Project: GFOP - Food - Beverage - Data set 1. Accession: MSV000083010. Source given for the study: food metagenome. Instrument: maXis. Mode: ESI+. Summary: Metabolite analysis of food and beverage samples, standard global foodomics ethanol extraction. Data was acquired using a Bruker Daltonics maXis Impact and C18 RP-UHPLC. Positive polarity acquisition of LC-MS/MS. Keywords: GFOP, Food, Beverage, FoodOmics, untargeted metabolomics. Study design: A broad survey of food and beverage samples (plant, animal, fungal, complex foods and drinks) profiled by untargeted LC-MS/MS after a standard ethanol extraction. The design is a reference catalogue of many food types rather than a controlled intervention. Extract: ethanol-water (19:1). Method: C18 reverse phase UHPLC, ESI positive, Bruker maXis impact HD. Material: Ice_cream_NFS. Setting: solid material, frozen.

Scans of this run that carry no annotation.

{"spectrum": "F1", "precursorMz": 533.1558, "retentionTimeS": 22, "m_z": [85.0291, 127.0373, 145.0488, 155.0281, 161.0264, 182.0341, 191.0391, 192.0381, 195.0874, 200.0442, 201.0502, 209.0485, 219.0185, 249.0283, 261.0266, 263.0618, 272.0642, 279.0389, 281.0712, 282.0754, 291.0412, 309.0516, 321.0493, 351.0637, 353.0935, 362.0964, 399.0816, 441.0917], "intensity": [5, 12, 9, 7, 4, 11, 57, 4, 5, 83, 4, 19, 11, 6, 10, 11, 54, 21, 100, 6, 6, 5, 17, 6, 5, 38, 9, 10]}

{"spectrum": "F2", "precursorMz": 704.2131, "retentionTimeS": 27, "m_z": [127.0391, 145.0493, 163.0587, 185.0425, 191.0412, 200.0444, 203.0516, 272.0650, 281.0704, 325.1109, 362.0960, 363.1065, 365.1065, 366.1100, 367.1112], "intensity": [2, 4, 7, 3, 1, 2, 4, 4, 13, 1, 17, 2, 100, 10, 2]}

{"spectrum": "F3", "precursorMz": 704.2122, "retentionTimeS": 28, "m_z": [127.0390, 145.0506, 163.0596, 185.0435, 200.0435, 203.0522, 272.0660, 281.0706, 325.1131, 362.0983, 365.1059, 366.1100, 367.1083], "intensity": [1, 5, 6, 4, 3, 5, 5, 12, 2, 12, 100, 9, 2]}

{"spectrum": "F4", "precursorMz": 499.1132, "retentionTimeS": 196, "m_z": [98.9730, 143.0021, 158.9978, 177.0061, 185.0104, 189.0075, 201.0070, 203.0216, 219.0179, 231.0179, 237.0279, 249.0322, 255.0369, 257.0325, 265.0365, 283.0524, 367.0705, 385.0847, 499.1107], "intensity": [3, 4, 6, 6, 7, 5, 5, 4, 13, 3, 13, 3, 3, 3, 4, 7, 7, 9, 100]}

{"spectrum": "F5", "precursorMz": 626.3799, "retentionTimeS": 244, "m_z": [129.1021, 289.9411, 331.9523, 394.9745, 415.9695, 455.9888, 456.9891, 476.9958, 477.9846, 478.9890, 540.0063, 541.0113, 542.0103, 558.0215, 559.0174, 560.0164, 622.0280, 623.0315, 624.0342], "intensity": [1, 2, 1, 2, 1, 1, 2, 1, 2, 2, 2, 12, 2, 1, 4, 1, 5, 100, 29]}

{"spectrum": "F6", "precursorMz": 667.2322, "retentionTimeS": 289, "m_z": [539.9961, 558.0348, 622.0268, 623.0333, 667.2411], "intensity": [4, 3, 100, 14, 11]}

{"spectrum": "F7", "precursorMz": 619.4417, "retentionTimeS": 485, "m_z": [125.9909, 269.9363, 287.9453, 289.9423, 290.9268, 291.9363, 329.9598, 331.9514, 333.9469, 351.9602, 352.9453, 353.9555, 373.9669, 391.9760, 393.9708, 395.9658, 413.9760, 415.9737, 455.9886, 457.9843, 475.9945, 477.9907, 494.0093, 540.0064, 541.0092, 558.0160, 559.0187, 619.4397], "intensity": [3, 3, 3, 7, 3, 4, 3, 8, 3, 6, 3, 5, 4, 3, 17, 3, 12, 14, 17, 6, 22, 38, 3, 100, 9, 34, 3, 33]}

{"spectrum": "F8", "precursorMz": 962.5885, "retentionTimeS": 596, "m_z": [337.2726, 338.2747, 365.1019, 681.3452, 682.3493, 683.3640, 684.3696, 799.5363, 962.5900], "intensity": [1, 1, 2, 6, 1, 6, 1, 1, 100]}

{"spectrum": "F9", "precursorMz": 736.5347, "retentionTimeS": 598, "m_z": [184.0715, 465.3173, 592.4924, 595.4769, 736.5344], "intensity": [4, 4, 4, 3, 100]}

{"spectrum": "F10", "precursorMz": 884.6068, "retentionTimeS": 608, "m_z": [365.1123, 884.6076], "intensity": [4, 100]}

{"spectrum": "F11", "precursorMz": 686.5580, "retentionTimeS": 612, "m_z": [184.0741, 238.2541, 250.2526, 251.2581, 264.2708, 268.2644, 365.1056, 488.4816, 506.5003, 507.4890, 517.3521, 518.3550, 545.4663, 668.5424, 669.5453], "intensity": [13, 11, 100, 22, 5, 10, 8, 10, 13, 5, 17, 5, 5, 6, 4]}

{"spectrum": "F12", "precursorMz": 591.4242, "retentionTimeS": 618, "m_z": [127.1146, 271.1896, 293.2076, 295.2248, 299.2228, 299.2564, 313.2755, 321.2042, 321.2398, 323.2565, 365.1082, 447.3046, 448.3059, 475.3406, 477.3522, 503.3719, 504.3719, 589.4255, 591.4236], "intensity": [3, 12, 5, 4, 6, 3, 4, 3, 18, 4, 13, 8, 4, 4, 4, 13, 7, 3, 100]}

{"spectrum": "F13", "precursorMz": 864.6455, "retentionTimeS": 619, "m_z": [182.1878, 190.9026, 200.2015, 218.2092, 256.2661, 266.2885, 284.2947, 302.3051, 365.1120, 493.3492, 504.5138, 522.5236, 523.5269, 524.5310, 540.5381, 541.5372, 542.5437, 593.4396, 605.5559], "intensity": [4, 3, 6, 4, 12, 4, 18, 6, 6, 3, 8, 99, 35, 8, 100, 35, 11, 2, 2]}

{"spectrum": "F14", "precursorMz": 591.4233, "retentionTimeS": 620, "m_z": [127.1131, 155.1448, 271.1905, 272.1938, 293.1670, 293.2095, 294.2095, 295.2208, 299.2203, 300.2254, 321.2395, 322.2363, 365.1075, 419.2779, 420.2826, 447.3109, 449.3224, 475.3375, 481.3760, 483.3911, 503.3738, 504.3698, 505.3938, 506.3932, 589.4161, 591.4233], "intensity": [3, 2, 9, 2, 2, 20, 3, 2, 5, 2, 7, 2, 6, 6, 3, 3, 2, 4, 2, 2, 16, 4, 3, 2, 3, 100]}

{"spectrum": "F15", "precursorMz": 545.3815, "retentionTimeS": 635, "m_z": [95.0844, 243.1583, 407.3176, 408.3155, 435.3482, 436.3555, 457.3284, 493.9994, 528.4787, 545.3792], "intensity": [5, 14, 14, 6, 15, 8, 7, 8, 9, 100]}

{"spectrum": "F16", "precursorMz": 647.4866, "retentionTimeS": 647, "m_z": [275.2009, 293.2082, 295.2222, 319.2225, 320.2278, 321.2413, 322.2493, 325.2360, 327.2508, 328.2636, 353.2768, 355.2772, 419.2727, 473.3236, 474.3267, 475.3454, 521.3787, 522.3827, 529.3884, 531.3926, 557.4202, 558.4228, 644.4603, 645.4675, 647.4839], "intensity": [6, 6, 2, 9, 5, 7, 2, 4, 5, 2, 2, 4, 2, 6, 4, 3, 4, 4, 8, 2, 8, 5, 12, 100, 58]}

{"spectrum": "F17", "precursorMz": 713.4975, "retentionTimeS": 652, "m_z": [81.0697, 273.1864, 275.1982, 291.1921, 331.1882, 332.1920, 383.3184, 409.3232, 435.2679, 457.2602, 458.2640, 547.3964, 548.4019, 573.4904, 574.4920, 625.4481, 626.4529, 711.4062, 711.4630, 713.4963], "intensity": [2, 2, 2, 4, 25, 9, 7, 3, 2, 9, 3, 22, 5, 14, 5, 11, 3, 2, 3, 100]}

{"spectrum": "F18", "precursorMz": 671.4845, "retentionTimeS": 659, "m_z": [121.1017, 135.1200, 184.0710, 265.1712, 293.2138, 317.2078, 318.2102, 319.2258, 353.2672, 355.2784, 356.2878, 377.2834, 381.2922, 409.3322, 445.2914, 533.4164, 534.4266, 535.3972, 545.3804, 557.4294, 583.4250, 584.4370, 585.4547, 669.4684, 671.4847], "intensity": [3, 3, 3, 4, 3, 9, 2, 6, 7, 5, 3, 3, 3, 3, 3, 9, 3, 3, 3, 3, 5, 3, 5, 5, 100]}

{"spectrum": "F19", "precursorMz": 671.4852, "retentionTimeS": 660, "m_z": [123.1165, 273.1861, 291.1962, 293.2114, 301.2183, 313.2722, 317.2072, 318.2064, 319.2273, 337.2754, 353.2661, 355.2894, 377.2571, 379.2882, 381.3045, 389.2227, 391.2428, 445.2878, 471.3089, 533.4129, 535.4011, 545.3823, 555.4097, 563.4711, 583.4274, 585.4462, 669.4628, 671.4844], "intensity": [2, 3, 4, 2, 2, 2, 6, 2, 5, 2, 4, 10, 2, 2, 4, 2, 3, 3, 3, 4, 6, 2, 4, 2, 5, 7, 5, 100]}

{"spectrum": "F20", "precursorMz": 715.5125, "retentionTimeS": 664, "m_z": [95.0844, 265.2188, 275.1991, 293.2115, 294.2181, 333.2036, 334.2061, 335.2136, 337.2345, 383.3160, 384.3161, 407.3127, 409.3297, 459.2715, 460.2772, 461.2855, 573.4870, 574.4818, 587.3889, 605.4736, 613.4797, 627.4589, 628.4655, 629.4678, 687.5175, 712.4838, 713.5007, 715.5127], "intensity": [1, 1, 1, 4, 1, 23, 5, 1, 1, 2, 1, 1, 1, 7, 2, 1, 2, 1, 1, 1, 1, 7, 3, 1, 1, 1, 3, 100]}

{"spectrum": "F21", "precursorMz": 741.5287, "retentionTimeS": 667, "m_z": [118.0848, 121.1018, 263.2354, 333.2020, 334.2090, 409.3308, 431.3124, 459.2724, 573.4158, 574.4030, 599.5033, 600.5005, 601.5250, 653.4753, 654.4776, 655.4716, 671.4928, 739.5101, 741.5280], "intensity": [5, 3, 4, 25, 4, 5, 2, 7, 11, 3, 28, 10, 4, 8, 5, 3, 2, 16, 100]}

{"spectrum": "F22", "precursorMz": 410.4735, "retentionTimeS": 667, "m_z": [186.1873, 242.2944, 410.4718], "intensity": [4, 2, 100]}

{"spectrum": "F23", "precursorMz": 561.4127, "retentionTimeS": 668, "m_z": [135.1143, 257.1725, 282.2773, 297.2105, 369.3033, 391.2782, 451.3815, 473.3531, 474.3606, 559.4255, 559.5216, 561.4144], "intensity": [6, 8, 4, 6, 5, 3, 12, 5, 4, 3, 5, 100]}

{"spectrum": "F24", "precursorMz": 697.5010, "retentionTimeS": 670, "m_z": [289.1747, 291.1892, 313.1801, 317.2116, 355.2844, 365.0984, 383.3138, 409.3307, 415.2437, 417.2487, 609.4459, 610.4563, 611.4695, 631.4836, 695.4891, 697.5003], "intensity": [15, 5, 5, 4, 4, 4, 6, 6, 5, 4, 9, 4, 4, 5, 35, 100]}

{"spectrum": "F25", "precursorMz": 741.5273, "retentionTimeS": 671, "m_z": [263.2393, 331.1880, 332.1931, 333.1986, 337.2356, 337.2739, 409.3329, 411.3477, 485.2900, 486.2946, 599.5034, 600.5064, 601.4995, 615.4243, 625.4398, 626.4512, 653.4678, 655.4850, 673.5148, 675.5275, 695.4873, 741.5294], "intensity": [1, 23, 3, 7, 2, 2, 3, 2, 6, 3, 17, 9, 2, 2, 3, 3, 1, 2, 2, 1, 2, 100]}

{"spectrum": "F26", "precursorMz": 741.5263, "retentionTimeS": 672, "m_z": [135.1096, 273.1870, 278.2935, 306.2803, 331.1855, 332.1983, 335.2211, 411.3503, 485.2839, 549.4267, 550.4067, 599.5036, 600.5110, 615.4232, 625.4479, 653.4575, 655.4899, 673.5104, 741.5272], "intensity": [3, 4, 3, 3, 17, 3, 3, 2, 6, 3, 3, 21, 11, 3, 7, 2, 2, 2, 100]}

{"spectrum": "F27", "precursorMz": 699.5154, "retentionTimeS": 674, "m_z": [95.0862, 173.0796, 273.1871, 274.1934, 275.1992, 289.1785, 293.2104, 294.2177, 381.2958, 383.3122, 407.3154, 409.3312, 411.3401, 419.2749, 420.2823, 421.2939, 429.2882, 443.2799, 573.4908, 583.4356, 610.4631, 611.4689, 612.4740, 696.5202, 697.5009, 699.5175], "intensity": [2, 2, 16, 2, 5, 2, 12, 2, 4, 3, 4, 5, 2, 7, 3, 2, 2, 2, 2, 2, 2, 8, 4, 2, 19, 100]}

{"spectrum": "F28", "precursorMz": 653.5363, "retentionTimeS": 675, "m_z": [95.0841, 109.1023, 124.0877, 135.1161, 183.1720, 211.2049, 257.2159, 261.2215, 263.2363, 279.2337, 353.2708, 354.2710, 355.2841, 356.2866, 381.2982, 382.3076, 407.3145, 408.3245, 409.3354, 410.3338, 423.3141, 424.3140, 519.4437, 547.4717, 548.4724, 563.4661, 650.5049, 651.5071], "intensity": [6, 9, 5, 8, 5, 8, 6, 6, 6, 7, 30, 10, 100, 19, 25, 7, 25, 6, 19, 8, 13, 8, 7, 28, 10, 16, 49, 21]}

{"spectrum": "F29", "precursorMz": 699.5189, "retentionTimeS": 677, "m_z": [273.1875, 275.2016, 299.2020, 383.3143, 409.3336, 410.3395, 417.2699, 549.4907, 611.4603, 697.5067, 699.5170], "intensity": [27, 7, 9, 6, 8, 8, 6, 5, 9, 10, 100]}

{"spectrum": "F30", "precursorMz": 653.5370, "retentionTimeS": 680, "m_z": [95.0869, 99.0801, 109.0983, 135.1156, 145.0819, 211.2013, 245.2241, 279.2302, 280.2372, 313.2730, 355.2847, 356.2893, 379.2815, 381.3066, 383.3171, 384.3283, 407.3121, 408.3149, 409.3419, 423.3142, 547.4728, 548.4809, 562.4529, 563.4644, 564.4681, 649.4945, 650.5056, 651.5064], "intensity": [10, 7, 6, 6, 11, 13, 7, 5, 7, 6, 100, 28, 11, 6, 23, 7, 23, 8, 9, 10, 21, 5, 5, 22, 7, 5, 45, 18]}

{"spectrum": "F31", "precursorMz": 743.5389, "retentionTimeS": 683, "m_z": [195.0899, 332.1895, 333.2033, 334.2094, 335.2175, 347.2660, 383.3227, 465.3900, 488.3106, 503.3267, 515.3462, 575.4273, 576.4347, 599.5105, 600.5015, 614.4518, 615.4507, 627.4403, 655.4624, 676.5206, 725.5423, 739.5198, 740.5131, 741.5330, 743.5433], "intensity": [10, 3, 15, 5, 5, 4, 4, 4, 4, 4, 3, 37, 14, 14, 4, 7, 4, 3, 8, 4, 5, 3, 21, 12, 100]}

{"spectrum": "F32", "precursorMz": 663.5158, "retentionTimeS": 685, "m_z": [237.2085, 265.1808, 279.1927, 293.2101, 294.2194, 321.2405, 341.2716, 369.3028, 383.3167, 384.3169, 405.2663, 405.3011, 407.2775, 419.2804, 420.2809, 421.2938, 447.3054, 545.4540, 551.4713, 573.4459, 574.4500, 575.4616, 601.4553, 660.5265, 661.3523, 661.5015, 663.5142], "intensity": [2, 2, 5, 10, 2, 6, 2, 6, 5, 2, 2, 2, 2, 4, 2, 2, 2, 2, 2, 7, 3, 4, 2, 10, 2, 100, 57]}

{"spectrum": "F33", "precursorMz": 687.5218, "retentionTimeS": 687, "m_z": [259.1703, 273.1838, 279.1949, 293.2129, 319.2260, 339.2938, 369.3004, 383.3212, 405.2586, 411.3516, 421.2990, 493.4252, 561.4586, 599.4643, 600.4709, 684.4225, 685.4141, 685.4988, 687.5164], "intensity": [8, 2, 6, 4, 10, 2, 4, 3, 4, 2, 2, 4, 3, 10, 5, 3, 2, 5, 100]}

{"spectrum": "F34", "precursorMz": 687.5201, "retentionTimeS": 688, "m_z": [99.0817, 259.1692, 279.1906, 305.2115, 309.2062, 319.2228, 369.2981, 405.2467, 407.2704, 409.3319, 411.3441, 445.2953, 561.4437, 563.4111, 599.4675, 600.4696, 601.4741, 621.4700, 627.4619, 628.4634, 685.4312, 685.5010, 687.5182], "intensity": [2, 3, 2, 3, 3, 9, 3, 3, 3, 3, 3, 2, 4, 3, 7, 4, 2, 6, 12, 5, 3, 3, 100]}

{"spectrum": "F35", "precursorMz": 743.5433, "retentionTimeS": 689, "m_z": [333.2036, 337.2327, 409.3221, 459.2684, 460.2732, 575.4362, 599.5021, 600.5057, 615.4244, 627.4597, 655.4959, 656.4841, 657.4914, 673.4991, 675.5060, 676.5219, 740.5187, 741.5285, 743.5432], "intensity": [21, 2, 2, 6, 4, 2, 10, 3, 3, 4, 7, 2, 3, 3, 3, 3, 2, 6, 100]}

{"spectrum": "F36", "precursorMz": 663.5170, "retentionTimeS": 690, "m_z": [109.1000, 149.1330, 261.2309, 279.1940, 293.2081, 321.2422, 369.3034, 383.3154, 405.2966, 409.3423, 573.4443, 575.4662, 577.4827, 660.5241, 661.5018, 663.5178], "intensity": [3, 3, 7, 3, 7, 4, 10, 8, 5, 3, 5, 8, 3, 11, 100, 92]}

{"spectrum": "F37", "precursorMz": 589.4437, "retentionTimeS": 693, "m_z": [285.2075, 299.2186, 313.2375, 395.3149, 397.3307, 423.3459, 465.3984, 479.4080, 501.3884, 558.0125, 587.4677, 589.4444], "intensity": [8, 6, 3, 4, 3, 4, 3, 11, 4, 3, 11, 100]}

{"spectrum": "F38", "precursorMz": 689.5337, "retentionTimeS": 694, "m_z": [71.0509, 149.1308, 259.1711, 287.2040, 291.1928, 293.2093, 309.2019, 319.2219, 320.2288, 321.2409, 355.2892, 369.3007, 383.3143, 384.3251, 403.2445, 405.3019, 431.2775, 445.2918, 447.3124, 563.4323, 577.4777, 599.4653, 600.4672, 601.4738, 633.4965, 687.4229, 687.5180, 689.5317], "intensity": [2, 3, 3, 4, 2, 3, 6, 13, 2, 2, 2, 6, 4, 3, 2, 2, 2, 6, 4, 5, 2, 8, 2, 4, 2, 4, 100, 95]}

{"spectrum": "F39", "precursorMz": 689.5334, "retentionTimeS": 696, "m_z": [281.1703, 291.1927, 293.2071, 305.2036, 307.2234, 309.2042, 319.2242, 321.2415, 369.3085, 397.3362, 409.2975, 431.2795, 433.2946, 445.2936, 447.3061, 549.4397, 599.4652, 600.4800, 601.4814, 602.4822, 687.3893, 687.5167, 689.5323], "intensity": [4, 3, 4, 2, 2, 11, 6, 5, 4, 2, 2, 2, 3, 3, 2, 2, 4, 4, 11, 4, 3, 82, 100]}

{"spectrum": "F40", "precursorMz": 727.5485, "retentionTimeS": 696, "m_z": [317.2096, 318.2144, 319.2248, 409.3315, 437.3648, 443.2791, 445.2912, 563.4282, 589.4396, 590.4324, 611.4539, 637.4793, 639.4911, 661.5251, 673.5165, 724.5201, 724.8329, 725.1578, 725.5344, 727.5486], "intensity": [8, 3, 6, 6, 2, 4, 8, 7, 10, 3, 3, 5, 5, 2, 2, 2, 2, 2, 62, 100]}

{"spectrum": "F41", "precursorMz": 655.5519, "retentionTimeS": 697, "m_z": [97.0998, 173.1122, 211.2070, 311.2616, 355.2414, 355.2843, 356.2857, 357.2926, 381.2982, 383.3151, 384.3172, 397.2968, 409.3343, 410.3366, 411.3485, 425.3253, 437.3646, 521.4555, 522.4602, 523.4669, 549.4902, 550.4896, 565.4815, 566.4828, 587.4749, 589.4470, 590.4520, 653.4689], "intensity": [6, 6, 14, 6, 6, 100, 19, 6, 6, 52, 17, 8, 31, 9, 8, 10, 14, 27, 10, 6, 24, 9, 21, 8, 6, 24, 6, 14]}

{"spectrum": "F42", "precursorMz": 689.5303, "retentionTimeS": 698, "m_z": [123.1141, 145.0831, 277.1781, 279.1970, 291.1971, 307.2252, 319.2217, 321.2387, 335.2521, 336.2557, 355.2894, 395.3177, 431.2761, 599.4655, 600.4625, 601.4167, 601.4792, 686.4597, 686.7876, 687.5143, 689.5322], "intensity": [2, 2, 3, 3, 2, 2, 3, 3, 6, 2, 2, 2, 2, 4, 2, 2, 4, 2, 4, 76, 100]}

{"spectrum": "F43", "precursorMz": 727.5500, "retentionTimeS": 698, "m_z": [291.1959, 293.2194, 303.2355, 317.2089, 318.2118, 319.2245, 409.3370, 411.3457, 443.2824, 445.2957, 447.3098, 589.4446, 611.4634, 612.4684, 613.4833, 639.4809, 639.5082, 724.5118, 725.5385, 727.5490], "intensity": [2, 3, 2, 7, 4, 3, 3, 3, 5, 3, 3, 2, 6, 3, 4, 3, 3, 4, 43, 100]}

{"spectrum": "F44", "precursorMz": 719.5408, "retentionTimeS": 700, "m_z": [181.0469, 209.0772, 268.0908, 281.0970, 281.1705, 293.1706, 377.2657, 383.3220, 405.2948, 461.3572, 463.2910, 464.3137, 477.3191, 478.3254, 547.3975, 548.4046, 549.4494, 577.4130, 589.4064, 590.4150, 617.4322, 649.5132, 701.5279, 702.5268, 716.5060, 716.5527, 717.5272, 719.5446], "intensity": [9, 23, 13, 17, 9, 16, 12, 15, 29, 17, 10, 13, 33, 11, 14, 12, 14, 11, 43, 24, 19, 12, 20, 10, 12, 39, 38, 100]}

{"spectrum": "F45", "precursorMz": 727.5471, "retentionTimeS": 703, "m_z": [319.2250, 321.2416, 407.3121, 409.3339, 410.3389, 445.2968, 447.3143, 448.3149, 449.3198, 471.3100, 611.4667, 637.4926, 638.4873, 639.4792, 640.4959, 685.4270, 724.5062, 725.5300, 727.5490], "intensity": [5, 8, 4, 3, 2, 2, 6, 3, 2, 2, 3, 3, 3, 3, 3, 2, 2, 28, 100]}

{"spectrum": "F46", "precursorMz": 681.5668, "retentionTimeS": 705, "m_z": [95.0859, 123.1130, 135.1168, 145.0873, 219.2107, 265.2528, 279.2302, 295.2258, 323.2541, 381.3018, 382.3050, 383.3153, 384.3237, 409.3308, 410.3365, 411.3441, 423.3110, 435.3395, 449.3267, 547.4737, 575.5064, 576.5092, 590.4839, 591.4934, 592.4969, 677.5302, 678.5375, 679.5354], "intensity": [4, 3, 3, 3, 3, 5, 3, 3, 4, 25, 7, 21, 7, 26, 8, 3, 3, 3, 2, 3, 11, 5, 7, 6, 2, 8, 100, 29]}

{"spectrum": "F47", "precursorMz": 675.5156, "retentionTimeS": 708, "m_z": [285.2499, 293.2074, 294.2092, 295.2241, 313.2743, 353.2710, 355.2975, 381.3024, 383.3157, 384.3247, 419.2791, 421.2919, 495.2621, 551.3303, 587.4664, 588.4708, 589.4800, 604.4641, 607.3900, 663.4497, 673.5057, 675.5190], "intensity": [2, 19, 3, 2, 2, 2, 2, 4, 8, 4, 7, 3, 5, 8, 6, 4, 4, 2, 5, 3, 3, 100]}

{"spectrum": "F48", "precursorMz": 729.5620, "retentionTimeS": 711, "m_z": [273.1857, 319.2247, 320.2280, 321.2373, 409.3365, 431.3123, 445.2922, 446.2994, 447.3152, 639.4901, 640.4990, 641.5167, 685.4382, 686.4388, 687.4368, 727.5458, 729.5617], "intensity": [3, 12, 2, 3, 4, 2, 7, 3, 2, 8, 4, 3, 8, 3, 3, 100, 57]}

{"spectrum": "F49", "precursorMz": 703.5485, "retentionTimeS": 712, "m_z": [121.1025, 239.2375, 265.2533, 279.2319, 291.1913, 293.2090, 319.2252, 320.2278, 321.2427, 383.3166, 384.3213, 405.2970, 407.3158, 409.3310, 419.2789, 423.3184, 425.3300, 445.2935, 446.2922, 447.3062, 585.4473, 593.5165, 613.4807, 614.4825, 615.4924, 616.4995, 701.5319, 703.5489], "intensity": [1, 2, 1, 2, 2, 4, 10, 2, 7, 7, 2, 2, 2, 6, 1, 1, 1, 5, 1, 4, 1, 2, 6, 2, 6, 2, 94, 100]}

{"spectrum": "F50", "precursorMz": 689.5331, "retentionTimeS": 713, "m_z": [293.2094, 321.2406, 322.2487, 335.2568, 369.3046, 370.3000, 397.3390, 409.3329, 419.2726, 433.2832, 447.3113, 448.3070, 449.3255, 601.4833, 602.4863, 603.4908, 630.4805, 686.1199, 686.4504, 686.7890, 687.1262, 687.4637, 687.5208, 689.5338], "intensity": [5, 8, 2, 4, 2, 2, 4, 2, 2, 2, 6, 3, 2, 8, 3, 3, 2, 6, 14, 10, 8, 4, 5, 100]}

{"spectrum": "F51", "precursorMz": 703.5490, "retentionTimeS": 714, "m_z": [145.0874, 291.1938, 293.2078, 294.2126, 295.2249, 319.2243, 321.2413, 337.2784, 383.3169, 384.3247, 405.2963, 407.3151, 409.3326, 411.3483, 419.2764, 421.2950, 431.3158, 445.2938, 446.2987, 447.3062, 585.4475, 593.5181, 613.4805, 614.4797, 615.4937, 616.4984, 701.5325, 703.5485], "intensity": [1, 2, 5, 1, 2, 8, 5, 1, 5, 1, 2, 2, 5, 2, 2, 2, 2, 4, 2, 5, 1, 2, 6, 3, 7, 2, 83, 100]}
